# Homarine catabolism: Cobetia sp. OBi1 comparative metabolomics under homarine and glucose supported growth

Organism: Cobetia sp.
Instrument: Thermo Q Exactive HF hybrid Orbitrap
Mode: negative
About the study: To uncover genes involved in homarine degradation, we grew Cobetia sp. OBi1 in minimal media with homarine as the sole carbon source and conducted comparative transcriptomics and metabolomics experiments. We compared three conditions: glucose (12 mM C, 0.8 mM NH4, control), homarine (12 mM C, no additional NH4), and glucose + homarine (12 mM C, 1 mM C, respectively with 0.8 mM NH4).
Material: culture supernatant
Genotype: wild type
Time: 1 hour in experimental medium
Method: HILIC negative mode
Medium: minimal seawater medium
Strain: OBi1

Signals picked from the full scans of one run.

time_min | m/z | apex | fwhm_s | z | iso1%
5.22 | 106.040 | 7.5e6 | 4 | 1 | 6
5.22 | 132.056 | 8.3e5 | 5 | - | -
5.22 | 96.976 | 7.1e5 | 61 | - | -
5.22 | 91.029 | 6.9e5 | 5 | - | -
5.22 | 120.056 | 6.6e5 | 5 | - | -
5.28 | 200.002 | 6.0e7 | 17 | 1 | 7
5.38 | 214.080 | 5.6e5 | 28 | - | -
5.41 | 139.937 | 5.6e5 | 100 | - | -
5.43 | 106.040 | 7.3e6 | 4 | 1 | 5
5.43 | 109.040 | 1.1e6 | 4 | - | -
5.49 | 95.979 | 1.0e6 | 5 | - | -
5.50 | 106.040 | 1.3e7 | 4 | 1 | 5
5.50 | 107.035 | 1.8e6 | 3 | - | -
5.50 | 83.024 | 1.8e6 | 5 | - | -
5.50 | 109.040 | 1.7e6 | 4 | - | -
5.50 | 91.029 | 1.5e6 | 3 | - | -
5.50 | 82.040 | 1.1e6 | 4 | - | -
5.50 | 132.056 | 1.1e6 | 4 | - | -
5.50 | 65.013 | 9.8e5 | 3 | - | -
5.50 | 92.024 | 9.1e5 | 3 | - | -
5.50 | 133.051 | 7.9e5 | 5 | - | -
5.50 | 120.056 | 7.4e5 | 4 | - | -
5.50 | 145.051 | 7.1e5 | 3 | - | -
5.50 | 105.045 | 7.0e5 | 4 | - | -
5.50 | 121.051 | 6.9e5 | 5 | - | -
5.50 | 130.040 | 6.4e5 | 3 | - | -
5.50 | 136.051 | 6.2e5 | 4 | - | -
5.50 | 163.062 | 5.6e5 | 5 | - | -
5.50 | 147.067 | 5.6e5 | 5 | - | -
5.50 | 110.035 | 5.5e5 | 5 | - | -
5.56 | 95.979 | 1.0e6 | 4 | - | -
5.61 | 96.976 | 7.5e5 | 17 | - | -
5.62 | 139.058 | 6.0e5 | 29 | - | -
5.73 | 135.944 | 9.1e6 | 130 | - | -
5.76 | 82.040 | 8.0e5 | 6 | - | -
5.79 | 65.013 | 6.1e5 | 5 | - | -
5.87 | 235.954 | 5.6e5 | 34 | - | -
5.88 | 95.979 | 1.0e6 | 13 | - | -
5.93 | 214.018 | 1.3e6 | 19 | - | -
5.95 | 137.940 | 3.5e6 | 131 | - | -
